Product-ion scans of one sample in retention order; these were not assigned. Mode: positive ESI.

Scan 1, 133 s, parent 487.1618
- [209.0788, 656]
- [210.0823, 37]
- [301.0730, 999]
- [302.0756, 214]
- [303.0679, 85]
- [319.0863, 43]

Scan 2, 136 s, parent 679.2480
- [337.1053, 559]
- [338.1080, 108]
- [365.0037, 34]
- [365.0407, 32]
- [365.1353, 999]
- [366.1384, 197]
- [367.1340, 33]
- [369.1889, 32]
- [520.0338, 31]

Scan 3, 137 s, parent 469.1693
- [139.0416, 163]
- [140.0654, 104]
- [161.0634, 163]
- [216.9738, 107]
- [221.0836, 148]
- [234.0907, 138]
- [243.0850, 173]
- [245.8838, 97]
- [247.0702, 107]
- [283.1485, 129]
- [287.1451, 226]
- [305.1029, 119]
- [308.9867, 163]
- [366.1579, 88]
- [369.9279, 91]
- [423.1929, 113]
- [447.0045, 107]
- [469.1647, 999]

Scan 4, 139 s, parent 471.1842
- [112.0121, 120]
- [140.0650, 96]
- [160.9892, 129]
- [171.0530, 93]
- [176.0216, 114]
- [209.0188, 96]
- [253.0904, 108]
- [266.0893, 111]
- [281.0821, 87]
- [282.1384, 129]
- [283.1421, 120]
- [299.1168, 90]
- [339.0865, 96]
- [349.1281, 93]
- [357.0733, 111]
- [361.7422, 87]
- [469.1815, 99]
- [471.1809, 999]

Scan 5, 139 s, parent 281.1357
- [105.0489, 39]
- [125.0906, 47]
- [128.9879, 60]
- [147.0488, 49]
- [164.9814, 42]
- [170.0723, 47]
- [204.0136, 47]
- [214.1246, 60]
- [220.9470, 62]
- [240.2531, 40]
- [246.1106, 45]
- [251.1293, 68]
- [259.0594, 39]
- [263.1046, 57]
- [265.1407, 185]
- [265.3107, 55]
- [279.1141, 66]
- [281.1354, 999]

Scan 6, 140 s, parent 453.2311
- [107.0858, 35]
- [156.9910, 43]
- [190.9541, 39]
- [239.0858, 35]
- [242.0085, 35]
- [260.0741, 51]
- [262.0918, 34]
- [263.0728, 37]
- [325.0620, 38]
- [331.1219, 48]
- [367.1721, 35]
- [406.9830, 38]
- [416.1214, 43]
- [429.2321, 39]
- [435.2169, 189]
- [436.2229, 124]
- [451.2224, 61]
- [453.2289, 999]

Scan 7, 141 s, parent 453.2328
- [114.0737, 98]
- [140.0638, 125]
- [149.0531, 120]
- [163.0721, 89]
- [181.0451, 118]
- [238.9050, 67]
- [251.0844, 101]
- [267.0499, 74]
- [304.0844, 67]
- [305.0872, 72]
- [353.0572, 86]
- [368.0947, 77]
- [375.1457, 70]
- [417.1530, 77]
- [435.2224, 223]
- [436.2249, 142]
- [451.2131, 478]
- [453.2297, 999]

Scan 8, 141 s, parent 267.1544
- [155.0630, 396]
- [155.1052, 528]
- [159.0800, 660]
- [160.9927, 490]
- [171.0729, 528]
- [180.0414, 603]
- [187.0738, 603]
- [189.0544, 490]
- [189.0867, 697]
- [203.1113, 678]
- [205.0399, 509]
- [215.0252, 942]
- [216.9825, 603]
- [231.1398, 528]
- [236.0153, 735]
- [245.0823, 415]
- [255.0615, 433]
- [265.1440, 999]

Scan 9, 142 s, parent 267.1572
- [81.0735, 72]
- [100.0504, 62]
- [105.0315, 102]
- [109.0623, 62]
- [144.0957, 67]
- [155.0719, 65]
- [155.1100, 78]
- [161.0169, 67]
- [178.0638, 67]
- [185.0547, 60]
- [215.0204, 115]
- [240.0553, 85]
- [248.0904, 78]
- [249.1181, 127]
- [249.1588, 67]
- [250.0904, 78]
- [265.1443, 88]
- [267.1574, 999]

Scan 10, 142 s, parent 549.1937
- [133.9718, 50]
- [136.9314, 48]
- [149.0170, 37]
- [233.0771, 83]
- [242.9933, 38]
- [252.0103, 37]
- [293.1384, 40]
- [301.1385, 49]
- [325.1039, 47]
- [337.1043, 999]
- [338.1053, 110]
- [365.1430, 38]
- [374.1644, 38]
- [378.1899, 48]
- [407.0479, 50]
- [418.2583, 40]
- [450.0091, 38]
- [549.1965, 522]

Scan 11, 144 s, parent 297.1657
- [95.0497, 87]
- [105.0358, 76]
- [106.0411, 68]
- [160.9904, 76]
- [168.1357, 82]
- [185.0285, 65]
- [203.1413, 76]
- [209.1454, 128]
- [211.0590, 155]
- [212.0130, 90]
- [255.1085, 95]
- [256.0603, 82]
- [275.1137, 73]
- [278.1433, 71]
- [281.1433, 125]
- [286.0200, 71]
- [295.1945, 71]
- [297.1671, 999]

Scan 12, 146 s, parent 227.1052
- [83.0099, 74]
- [105.0386, 82]
- [113.0651, 72]
- [126.0433, 87]
- [127.0474, 82]
- [133.0993, 80]
- [139.0475, 72]
- [141.9782, 80]
- [161.0664, 195]
- [163.0275, 105]
- [167.1031, 85]
- [183.0795, 146]
- [191.1008, 87]
- [196.0620, 72]
- [198.0133, 103]
- [205.0981, 159]
- [207.1215, 72]
- [227.1042, 999]

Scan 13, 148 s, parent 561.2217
- [195.0319, 61]
- [213.0432, 182]
- [231.0534, 389]
- [249.0645, 378]
- [250.0685, 46]
- [387.1326, 999]
- [388.1354, 209]
- [389.1362, 38]
- [405.1463, 42]

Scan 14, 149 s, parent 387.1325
- [195.0330, 93]
- [209.1537, 36]
- [211.0934, 34]
- [213.0439, 156]
- [231.0532, 516]
- [232.0606, 65]
- [249.0655, 999]
- [250.0645, 56]
- [385.1728, 43]
- [385.2239, 33]
- [387.1313, 791]

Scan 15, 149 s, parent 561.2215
- [213.0430, 114]
- [231.0529, 298]
- [249.0633, 395]
- [250.0666, 41]
- [337.1046, 137]
- [387.1341, 999]
- [388.1361, 120]
- [405.1483, 38]
- [527.1556, 72]

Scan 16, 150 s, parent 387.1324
- [149.0970, 88]
- [173.1360, 85]
- [185.0822, 96]
- [187.0354, 96]
- [193.0499, 83]
- [195.0353, 112]
- [211.0896, 110]
- [213.0427, 345]
- [213.0796, 131]
- [231.0548, 711]
- [233.0874, 147]
- [247.0022, 96]
- [249.0629, 999]
- [250.0682, 102]
- [311.1138, 158]
- [335.1663, 83]
- [363.9830, 99]
- [387.1317, 604]

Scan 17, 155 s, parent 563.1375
- [151.0692, 37]
- [156.0110, 39]
- [167.1091, 38]
- [181.0527, 57]
- [217.0720, 44]
- [220.0351, 40]
- [249.1143, 37]
- [251.1240, 49]
- [277.1054, 36]
- [281.1389, 54]
- [291.0404, 46]
- [337.1042, 140]
- [337.1360, 46]
- [343.1069, 36]
- [365.0884, 63]
- [366.0787, 42]
- [527.1445, 45]
- [563.1415, 999]

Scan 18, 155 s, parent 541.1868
- [181.0475, 108]
- [183.0402, 84]
- [205.0462, 63]
- [255.1283, 65]
- [320.9348, 67]
- [329.0832, 63]
- [337.1019, 143]
- [365.1389, 72]
- [370.0887, 72]
- [397.1280, 72]
- [423.0379, 67]
- [467.0097, 63]
- [479.2136, 61]
- [481.1519, 98]
- [523.2760, 134]
- [531.9487, 80]
- [539.2615, 134]
- [541.1873, 999]

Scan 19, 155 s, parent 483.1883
- [89.0569, 67]
- [97.0281, 51]
- [151.0531, 51]
- [204.1094, 54]
- [205.0859, 99]
- [207.1009, 141]
- [219.1047, 60]
- [271.1054, 60]
- [285.1087, 147]
- [303.0781, 104]
- [303.1341, 53]
- [304.1248, 74]
- [339.1550, 50]
- [362.1161, 70]
- [399.0693, 51]
- [405.6658, 51]
- [481.2619, 999]
- [483.1941, 51]

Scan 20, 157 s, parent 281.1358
- [83.0853, 63]
- [85.0642, 57]
- [98.9753, 49]
- [113.0965, 57]
- [123.0424, 75]
- [138.1030, 55]
- [149.0570, 53]
- [165.0917, 126]
- [189.0845, 65]
- [197.0145, 96]
- [199.2131, 81]
- [207.0930, 69]
- [235.0909, 65]
- [257.0979, 102]
- [263.1248, 108]
- [265.1409, 85]
- [269.0947, 73]
- [281.1367, 999]

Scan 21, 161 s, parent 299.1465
- [105.0343, 232]
- [109.0686, 150]
- [133.1101, 109]
- [135.0828, 140]
- [137.0932, 106]
- [139.0770, 119]
- [151.1067, 106]
- [192.1039, 191]
- [198.0634, 126]
- [215.0868, 123]
- [230.0733, 123]
- [237.0885, 153]
- [247.0855, 188]
- [253.0746, 112]
- [279.1413, 245]
- [280.0922, 119]
- [280.1334, 280]
- [299.1428, 999]

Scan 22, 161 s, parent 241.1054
- [89.0620, 55]
- [105.0273, 51]
- [120.0500, 45]
- [136.0749, 60]
- [139.1095, 40]
- [147.0805, 38]
- [149.0937, 40]
- [155.1432, 60]
- [163.0399, 50]
- [165.0950, 131]
- [171.0306, 41]
- [181.0858, 51]
- [195.1042, 43]
- [205.1270, 75]
- [207.1089, 63]
- [225.1121, 43]
- [231.0161, 38]
- [241.1038, 999]

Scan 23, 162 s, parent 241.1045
- [97.0995, 58]
- [101.0573, 85]
- [119.0836, 65]
- [124.9899, 60]
- [143.1080, 126]
- [149.0167, 73]
- [161.1364, 119]
- [165.1191, 60]
- [169.0699, 77]
- [181.0439, 53]
- [189.0422, 90]
- [189.0931, 56]
- [195.1088, 82]
- [202.0266, 75]
- [217.0342, 56]
- [223.1351, 60]
- [239.2904, 60]
- [241.1065, 999]

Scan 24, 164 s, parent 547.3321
- [89.0588, 465]
- [131.0710, 77]
- [133.0854, 356]
- [177.1133, 350]
- [233.0773, 106]
- [265.1639, 92]
- [267.1277, 94]
- [283.1842, 66]
- [305.1054, 78]
- [309.1851, 65]
- [337.1044, 999]
- [338.1131, 290]
- [415.2499, 78]
- [503.3227, 80]
- [504.1140, 63]
- [526.9890, 65]
- [545.2062, 184]
- [547.3351, 876]

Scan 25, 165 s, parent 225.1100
- [109.1027, 78]
- [125.0973, 48]
- [125.1298, 51]
- [127.0773, 103]
- [135.0892, 70]
- [141.0878, 65]
- [151.0734, 74]
- [151.1149, 57]
- [152.0614, 65]
- [165.1286, 65]
- [177.0420, 53]
- [181.1226, 63]
- [183.1041, 80]
- [192.0714, 53]
- [206.0915, 51]
- [207.1354, 162]
- [214.0904, 49]
- [225.1107, 999]

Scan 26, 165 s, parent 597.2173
- [137.0530, 89]
- [167.0658, 101]
- [175.0705, 136]
- [181.0864, 82]
- [262.0669, 99]
- [281.1343, 176]
- [282.1392, 119]
- [283.1197, 87]
- [283.1555, 200]
- [285.1332, 260]
- [337.0565, 99]
- [337.1037, 999]
- [338.1133, 134]
- [366.0927, 94]
- [367.1038, 96]
- [417.1612, 136]
- [421.1895, 240]
- [435.1481, 92]

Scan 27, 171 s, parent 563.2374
- [209.0466, 83]
- [227.0582, 272]
- [245.0706, 342]
- [246.0696, 38]
- [263.0798, 306]
- [264.0829, 57]
- [281.0928, 29]
- [301.0972, 404]
- [302.0984, 35]
- [319.1066, 839]
- [320.1120, 159]
- [337.1055, 36]
- [561.2117, 28]
- [563.2379, 999]

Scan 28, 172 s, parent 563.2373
- [197.0519, 60]
- [209.0475, 166]
- [221.0789, 58]
- [227.0594, 141]
- [245.0709, 326]
- [247.0943, 206]
- [263.0812, 341]
- [267.1516, 91]
- [281.0915, 80]
- [285.1318, 95]
- [298.1718, 81]
- [301.0930, 420]
- [311.1351, 58]
- [319.1056, 984]
- [320.1110, 191]
- [337.1005, 304]
- [536.1860, 68]
- [563.2369, 999]

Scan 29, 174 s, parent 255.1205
- [95.0470, 57]
- [97.1038, 55]
- [132.0529, 46]
- [140.0246, 64]
- [149.0641, 48]
- [163.0757, 46]
- [167.0200, 61]
- [175.0676, 46]
- [179.0910, 57]
- [184.9516, 46]
- [186.1641, 55]
- [193.0980, 61]
- [197.0099, 53]
- [211.0902, 57]
- [233.0318, 57]
- [233.0585, 48]
- [237.0255, 105]
- [255.1228, 999]

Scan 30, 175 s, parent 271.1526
- [93.0700, 67]
- [95.0136, 110]
- [115.0746, 68]
- [149.0554, 51]
- [164.0565, 53]
- [184.1331, 48]
- [197.0169, 53]
- [204.0480, 51]
- [211.0974, 76]
- [215.0241, 68]
- [221.0724, 44]
- [229.0897, 53]
- [237.1504, 44]
- [255.1257, 61]
- [260.0340, 46]
- [263.0836, 103]
- [269.1343, 84]
- [271.1525, 999]

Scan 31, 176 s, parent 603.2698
- [209.0487, 53]
- [227.0590, 199]
- [245.0698, 370]
- [246.0733, 31]
- [263.0806, 389]
- [264.0842, 39]
- [415.1645, 999]
- [416.1678, 191]
- [417.1693, 49]
- [433.1749, 63]

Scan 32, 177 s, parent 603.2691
- [209.0483, 44]
- [227.0592, 164]
- [245.0699, 363]
- [246.0729, 31]
- [263.0806, 342]
- [264.0847, 31]
- [415.1647, 999]
- [416.1674, 192]
- [417.1669, 39]
- [433.1761, 62]

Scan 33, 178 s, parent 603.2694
- [209.0488, 33]
- [227.0586, 113]
- [245.0695, 307]
- [246.0727, 37]
- [263.0804, 370]
- [264.0829, 44]
- [415.1631, 999]
- [416.1665, 197]
- [417.1698, 50]
- [433.1731, 53]

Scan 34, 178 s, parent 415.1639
- [101.0701, 38]
- [121.0657, 28]
- [139.0733, 34]
- [171.0322, 54]
- [209.0503, 69]
- [227.0572, 194]
- [228.0697, 38]
- [245.0376, 32]
- [245.0701, 494]
- [246.0722, 37]
- [263.0812, 546]
- [265.0826, 35]
- [281.0942, 37]
- [304.1280, 29]
- [372.0383, 31]
- [413.1323, 36]
- [413.2588, 27]
- [415.1636, 999]

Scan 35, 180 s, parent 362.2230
- [80.0532, 201]
- [89.0597, 999]
- [105.0348, 163]
- [109.1057, 284]
- [124.0809, 368]
- [129.0858, 142]
- [133.0653, 238]
- [133.0850, 811]
- [146.0910, 351]
- [155.1030, 380]
- [163.0223, 205]
- [163.0743, 794]
- [164.0798, 150]
- [175.1005, 155]
- [177.1127, 631]
- [199.1256, 222]
- [221.1413, 159]
- [265.1610, 155]

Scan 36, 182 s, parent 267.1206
- [107.0507, 107]
- [125.0895, 49]
- [139.0583, 60]
- [147.0805, 58]
- [149.0946, 54]
- [159.9982, 54]
- [187.0911, 73]
- [189.0999, 49]
- [191.1148, 52]
- [209.1153, 289]
- [245.0718, 86]
- [247.0522, 52]
- [249.0900, 55]
- [249.1488, 346]
- [250.1509, 92]
- [263.0762, 57]
- [265.1468, 150]
- [267.1221, 999]

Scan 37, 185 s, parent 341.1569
- [77.0779, 76]
- [105.0330, 347]
- [141.0900, 76]
- [155.0365, 202]
- [163.0746, 999]
- [164.0761, 168]
- [169.0499, 72]
- [170.0564, 374]
- [181.0530, 200]
- [184.9576, 82]
- [201.1334, 82]
- [233.1450, 76]
- [245.1314, 80]
- [265.1513, 97]
- [305.0753, 80]
- [339.1139, 149]
- [339.1873, 116]
- [341.1578, 294]

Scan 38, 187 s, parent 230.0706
- [77.0402, 37]
- [105.0336, 622]
- [106.0375, 64]
- [117.0027, 25]
- [145.0176, 23]
- [149.0590, 170]
- [150.0623, 125]
- [160.9934, 49]
- [163.0265, 85]
- [179.0019, 116]
- [181.0386, 66]
- [197.0124, 219]
- [198.0172, 30]
- [207.0556, 56]
- [212.0944, 26]
- [215.0229, 333]
- [225.0635, 80]
- [230.0702, 999]

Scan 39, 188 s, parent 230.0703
- [100.9902, 25]
- [105.0332, 509]
- [106.0350, 31]
- [145.0164, 48]
- [149.0591, 255]
- [150.0623, 142]
- [151.0661, 31]
- [160.9918, 61]
- [163.0288, 86]
- [179.0009, 148]
- [181.0403, 66]
- [197.0110, 118]
- [207.0557, 65]
- [212.1006, 48]
- [215.0224, 398]
- [216.0270, 28]
- [225.0636, 66]
- [230.0708, 999]

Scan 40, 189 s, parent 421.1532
- [105.0304, 122]
- [127.1071, 66]
- [149.0618, 144]
- [177.0567, 69]
- [179.0012, 69]
- [184.0564, 71]
- [199.1639, 82]
- [200.0689, 71]
- [201.0804, 80]
- [211.0607, 146]
- [211.0957, 117]
- [217.0688, 95]
- [228.9119, 69]
- [229.0716, 300]
- [230.0851, 97]
- [247.0827, 672]
- [248.0861, 236]
- [421.1534, 999]

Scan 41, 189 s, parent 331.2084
- [85.0291, 36]
- [105.0351, 79]
- [149.0600, 999]
- [150.0615, 89]
- [173.0240, 32]
- [219.1076, 54]
- [245.0976, 30]
- [261.1119, 50]
- [273.1356, 44]
- [315.1240, 36]
- [328.9753, 30]
- [329.1949, 123]
- [331.2081, 813]

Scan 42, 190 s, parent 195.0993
- [89.0568, 80]
- [121.0973, 46]
- [123.0754, 46]
- [133.0880, 109]
- [135.0473, 53]
- [143.1066, 49]
- [149.0928, 61]
- [151.0938, 73]
- [153.1258, 51]
- [159.0685, 58]
- [161.1084, 63]
- [170.9173, 61]
- [174.0520, 100]
- [177.1294, 44]
- [184.0674, 61]
- [188.9707, 107]
- [189.0430, 56]
- [195.0988, 999]

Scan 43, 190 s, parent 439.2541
- [89.0604, 259]
- [133.0855, 299]
- [144.0783, 82]
- [166.0886, 196]
- [199.1275, 84]
- [217.1141, 84]
- [221.1401, 114]
- [232.1315, 116]
- [233.0786, 999]
- [260.0900, 84]
- [266.1194, 74]
- [282.0956, 76]
- [341.1153, 80]
- [383.1704, 76]
- [437.1257, 188]
- [437.1751, 126]
- [437.2077, 215]
- [437.2465, 234]

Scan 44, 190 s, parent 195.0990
- [105.0360, 26]
- [113.9668, 66]
- [126.0501, 48]
- [134.8269, 27]
- [135.0448, 157]
- [137.0487, 37]
- [149.0925, 29]
- [149.1342, 46]
- [152.0819, 53]
- [159.0293, 48]
- [188.9282, 61]
- [195.0983, 999]

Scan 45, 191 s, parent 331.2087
- [105.0333, 46]
- [149.0595, 999]
- [150.0664, 87]
- [196.1603, 32]
- [247.0876, 34]
- [329.1929, 102]
- [331.2093, 539]

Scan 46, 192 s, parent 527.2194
- [149.0596, 89]
- [181.0491, 999]
- [185.0804, 177]
- [186.0809, 101]
- [233.0703, 99]
- [247.0832, 228]
- [267.1216, 89]
- [273.0980, 85]
- [283.0889, 236]
- [301.0953, 534]
- [302.0986, 179]
- [319.1064, 195]
- [343.1173, 121]
- [346.1270, 85]
- [525.1337, 87]
- [525.1830, 288]
- [525.2596, 125]
- [527.2161, 548]

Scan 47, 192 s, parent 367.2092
- [81.0711, 55]
- [158.0680, 31]
- [195.0980, 33]
- [232.0969, 36]
- [232.1370, 32]
- [251.1269, 253]
- [252.1355, 68]
- [267.7091, 46]
- [283.0974, 36]
- [291.1612, 47]
- [293.1409, 45]
- [309.1625, 68]
- [349.1664, 34]
- [349.1980, 57]
- [365.1363, 864]
- [365.1950, 218]
- [365.2334, 37]
- [367.2109, 999]

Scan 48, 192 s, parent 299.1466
- [99.0479, 31]
- [117.9931, 31]
- [129.0525, 32]
- [143.1025, 32]
- [179.1033, 39]
- [188.1137, 34]
- [219.0806, 48]
- [221.1546, 32]
- [229.0810, 32]
- [247.0808, 107]
- [249.0851, 33]
- [281.1764, 50]
- [282.1831, 35]
- [283.0893, 34]
- [290.1048, 37]
- [297.1258, 42]
- [297.1746, 48]
- [299.1481, 999]

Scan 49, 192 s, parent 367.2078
- [175.0514, 38]
- [185.1329, 36]
- [233.0768, 37]
- [233.1240, 38]
- [249.1464, 68]
- [251.1288, 232]
- [263.1220, 35]
- [282.0948, 35]
- [284.1444, 37]
- [291.1438, 37]
- [303.1638, 36]
- [309.1633, 101]
- [313.1473, 44]
- [347.1583, 51]
- [349.2046, 44]
- [365.1369, 927]
- [365.1920, 230]
- [367.2123, 999]

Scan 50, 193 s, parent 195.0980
- [91.0527, 98]
- [113.0612, 80]
- [120.0920, 55]
- [123.0680, 61]
- [133.0836, 68]
- [135.0444, 304]
- [142.9773, 58]
- [152.0565, 71]
- [155.0686, 55]
- [157.0484, 61]
- [172.0947, 52]
- [184.0798, 101]
- [195.1006, 999]

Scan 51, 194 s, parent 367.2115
- [81.0675, 43]
- [112.0114, 37]
- [119.0480, 31]
- [195.2164, 60]
- [243.0974, 35]
- [251.1299, 113]
- [285.0394, 30]
- [291.1639, 30]
- [293.1334, 56]
- [309.1557, 37]
- [349.1603, 43]
- [350.1978, 51]
- [350.2261, 53]
- [357.1945, 41]
- [365.0516, 41]
- [365.1360, 999]
- [365.1929, 298]
- [367.2079, 930]

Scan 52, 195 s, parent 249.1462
- [107.0491, 37]
- [119.0858, 57]
- [138.9864, 45]
- [146.0602, 55]
- [163.0307, 45]
- [178.9897, 39]
- [185.1132, 41]
- [185.1388, 57]
- [190.0818, 41]
- [190.9605, 39]
- [192.0668, 43]
- [193.1305, 39]
- [206.1047, 53]
- [207.0872, 39]
- [207.9703, 39]
- [217.0364, 53]
- [247.0879, 45]
- [249.1472, 999]

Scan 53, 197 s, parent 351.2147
- [145.0496, 23]
- [166.9474, 28]
- [173.0511, 26]
- [205.0807, 29]
- [235.0940, 131]
- [236.1277, 23]
- [249.1199, 25]
- [251.0917, 31]
- [275.1211, 47]
- [278.0706, 26]
- [287.1414, 25]
- [293.1310, 70]
- [294.1404, 23]
- [331.1913, 24]
- [343.9800, 29]
- [349.1609, 101]
- [349.1974, 77]
- [351.2131, 999]

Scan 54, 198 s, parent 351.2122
- [151.0967, 99]
- [167.1048, 46]
- [197.0168, 59]
- [205.1197, 70]
- [227.1199, 53]
- [235.0978, 121]
- [245.1198, 51]
- [254.0752, 54]
- [271.0645, 48]
- [271.2481, 51]
- [274.1419, 54]
- [293.1373, 51]
- [296.0601, 57]
- [333.1954, 59]
- [339.2085, 64]
- [349.1593, 88]
- [349.2031, 67]
- [351.2139, 999]

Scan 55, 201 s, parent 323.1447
- [105.0346, 63]
- [149.0598, 75]
- [159.0120, 77]
- [169.0645, 63]
- [187.1090, 107]
- [209.1191, 95]
- [215.0278, 63]
- [265.0407, 70]
- [267.0617, 91]
- [269.0639, 68]
- [272.3281, 68]
- [277.1121, 107]
- [303.1817, 105]
- [305.1688, 63]
- [307.1861, 137]
- [307.2335, 75]
- [321.1736, 189]
- [323.1476, 999]

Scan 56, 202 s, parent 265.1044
- [129.0688, 62]
- [135.0827, 62]
- [137.0565, 73]
- [143.0853, 90]
- [155.1067, 93]
- [159.1152, 79]
- [161.0428, 87]
- [161.0951, 73]
- [175.1410, 62]
- [176.0879, 62]
- [204.1306, 65]
- [205.1286, 79]
- [209.0583, 62]
- [229.0734, 84]
- [229.1320, 90]
- [240.1873, 68]
- [253.0972, 90]
- [265.1040, 999]

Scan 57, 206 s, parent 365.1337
- [105.0311, 26]
- [190.9105, 23]
- [195.1002, 30]
- [197.0074, 27]
- [205.1345, 20]
- [251.1919, 21]
- [257.1069, 18]
- [268.1310, 23]
- [278.1449, 18]
- [291.1184, 23]
- [292.0736, 28]
- [295.1107, 32]
- [309.2109, 19]
- [345.2014, 27]
- [349.2025, 35]
- [363.1715, 67]
- [363.2224, 20]
- [365.1357, 999]

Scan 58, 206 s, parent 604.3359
- [158.8647, 115]
- [209.0837, 99]
- [232.1305, 131]
- [254.0626, 109]
- [255.1469, 109]
- [261.1127, 112]
- [337.1041, 150]
- [365.1314, 175]
- [385.1903, 118]
- [420.1240, 105]
- [552.1688, 109]
- [593.3528, 134]
- [601.3432, 112]
- [601.8278, 185]
- [601.8678, 249]
- [602.2886, 150]
- [602.3578, 268]
- [604.3361, 999]

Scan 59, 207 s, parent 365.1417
- [131.0853, 12]
- [183.1025, 13]
- [194.1228, 14]
- [198.0121, 13]
- [199.1031, 22]
- [227.1737, 12]
- [232.1677, 12]
- [244.0987, 12]
- [291.1909, 15]
- [293.1364, 12]
- [301.1248, 16]
- [317.1179, 19]
- [322.0602, 13]
- [328.7573, 15]
- [334.0827, 22]
- [362.9713, 12]
- [363.1938, 26]
- [365.1367, 999]

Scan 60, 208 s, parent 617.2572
- [89.0605, 102]
- [133.0850, 87]
- [145.0877, 62]
- [177.1111, 92]
- [210.1122, 57]
- [233.0676, 72]
- [249.0616, 53]
- [283.1649, 70]
- [335.0884, 63]
- [337.1070, 166]
- [345.0720, 62]
- [365.1415, 52]
- [430.0226, 48]
- [466.0319, 48]
- [543.1879, 57]
- [603.9615, 57]
- [615.2979, 57]
- [617.2607, 999]

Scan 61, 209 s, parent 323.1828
- [99.0774, 80]
- [113.0627, 102]
- [119.0860, 51]
- [123.0372, 116]
- [141.0956, 80]
- [159.0788, 86]
- [161.0910, 56]
- [193.0768, 54]
- [193.1271, 47]
- [219.1009, 50]
- [249.1411, 78]
- [262.0907, 57]
- [299.0130, 51]
- [305.1318, 57]
- [305.1702, 66]
- [307.1968, 119]
- [321.1639, 89]
- [323.1820, 999]

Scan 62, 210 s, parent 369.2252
- [123.0448, 80]
- [127.0760, 88]
- [151.0746, 108]
- [176.8809, 70]
- [183.1004, 73]
- [190.0790, 73]
- [207.0358, 73]
- [211.1229, 85]
- [220.0916, 110]
- [268.1662, 130]
- [293.0745, 80]
- [354.1888, 75]
- [357.0825, 88]
- [358.1173, 80]
- [365.1413, 98]
- [367.1564, 110]
- [367.2091, 718]
- [369.2256, 999]

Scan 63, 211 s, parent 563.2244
- [249.1097, 404]
- [250.1119, 42]
- [335.1783, 36]
- [337.1057, 999]
- [338.1095, 248]
- [339.1049, 34]

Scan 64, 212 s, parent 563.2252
- [149.0614, 53]
- [197.0162, 44]
- [249.1081, 456]
- [249.1475, 49]
- [250.1195, 31]
- [251.1355, 50]
- [261.1007, 31]
- [300.1168, 42]
- [335.1328, 33]
- [335.1834, 69]
- [337.1038, 999]
- [337.1751, 44]
- [337.2029, 32]
- [338.1087, 198]
- [412.1272, 35]

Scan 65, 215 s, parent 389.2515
- [151.1143, 38]
- [165.1323, 47]
- [170.0327, 43]
- [179.1064, 53]
- [181.0537, 39]
- [217.0791, 139]
- [251.0749, 55]
- [271.1699, 40]
- [287.1638, 58]
- [304.1402, 42]
- [309.1692, 43]
- [333.1702, 47]
- [342.0707, 42]
- [366.8033, 44]
- [370.1017, 86]
- [387.1776, 43]
- [387.2383, 86]
- [389.2498, 999]

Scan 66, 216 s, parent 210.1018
- [93.0717, 235]
- [95.0482, 81]
- [105.0345, 280]
- [106.0343, 77]
- [133.1038, 74]
- [135.0782, 132]
- [139.0356, 74]
- [149.0603, 999]
- [151.0734, 113]
- [173.1277, 68]
- [179.0806, 68]
- [186.9236, 68]
- [186.9622, 97]
- [191.1099, 71]
- [192.1425, 97]
- [199.0429, 71]
- [207.0344, 71]
- [207.1708, 106]

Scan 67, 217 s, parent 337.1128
- [109.0629, 39]
- [119.9699, 67]
- [123.0833, 74]
- [151.0376, 53]
- [169.0859, 46]
- [190.9671, 67]
- [197.0116, 52]
- [277.0130, 52]
- [283.0548, 51]
- [285.0566, 39]
- [335.1820, 999]

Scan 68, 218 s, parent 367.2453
- [157.8925, 34]
- [167.0885, 33]
- [167.1122, 39]
- [209.0827, 48]
- [215.0210, 62]
- [231.0064, 32]
- [232.0969, 33]
- [275.1983, 51]
- [344.1635, 30]
- [349.2040, 33]
- [349.2433, 74]
- [365.1368, 999]
- [365.1941, 93]
- [367.2481, 58]

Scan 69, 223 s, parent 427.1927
- [125.0954, 66]
- [149.0586, 79]
- [205.0967, 85]
- [208.0728, 58]
- [209.0773, 79]
- [226.0292, 52]
- [243.1568, 56]
- [277.1279, 77]
- [324.1903, 54]
- [340.0178, 75]
- [352.2238, 54]
- [365.1501, 52]
- [395.2442, 62]
- [411.2025, 54]
- [417.1609, 58]
- [425.1556, 89]
- [425.2120, 382]
- [427.1973, 999]

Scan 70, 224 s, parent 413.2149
- [85.0653, 112]
- [127.0784, 129]
- [209.1150, 93]
- [210.0222, 96]
- [219.0744, 102]
- [259.1344, 104]
- [271.0996, 99]
- [274.1332, 107]
- [352.1379, 93]
- [381.1107, 93]
- [393.2233, 140]
- [395.2362, 104]
- [411.1229, 137]
- [411.1663, 250]
- [411.1943, 143]
- [411.2308, 118]
- [411.3586, 96]
- [413.2133, 999]

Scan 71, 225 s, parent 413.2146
- [149.0630, 237]
- [173.0986, 117]
- [183.1005, 101]
- [249.0600, 142]
- [253.1038, 130]
- [275.0861, 101]
- [293.2042, 114]
- [295.0776, 136]
- [296.1562, 104]
- [303.1947, 101]
- [311.1208, 101]
- [323.1970, 98]
- [349.1094, 101]
- [353.1782, 98]
- [390.1649, 104]
- [411.1625, 449]
- [411.2068, 133]
- [413.2149, 999]

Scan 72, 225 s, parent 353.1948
- [123.0941, 33]
- [125.0942, 55]
- [130.0700, 51]
- [163.0723, 32]
- [175.1350, 33]
- [189.1328, 43]
- [207.0961, 47]
- [239.1391, 38]
- [291.1115, 38]
- [293.1902, 42]
- [314.0934, 33]
- [317.1518, 33]
- [333.1958, 115]
- [334.2961, 36]
- [345.1425, 43]
- [351.1798, 149]
- [351.2113, 594]
- [353.1925, 999]

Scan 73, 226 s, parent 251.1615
- [101.0566, 51]
- [114.0515, 63]
- [138.9853, 81]
- [174.9873, 72]
- [175.1406, 98]
- [181.1246, 54]
- [210.1106, 75]
- [215.0261, 48]
- [217.0721, 57]
- [222.1116, 75]
- [233.1306, 60]
- [247.0809, 66]
- [249.1549, 66]
- [251.1592, 999]

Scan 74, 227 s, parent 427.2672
- [81.0672, 62]
- [127.0742, 64]
- [149.0595, 91]
- [153.0936, 83]
- [157.0829, 70]
- [177.0897, 56]
- [198.0633, 75]
- [211.1146, 64]
- [215.1475, 77]
- [231.0488, 93]
- [235.1350, 56]
- [278.0084, 56]
- [318.7470, 79]
- [407.2112, 66]
- [412.0604, 77]
- [425.2136, 487]
- [425.2578, 201]
- [427.2679, 999]

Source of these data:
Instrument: maXis
Run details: run type: blank
Dataset: Danone fermentation study
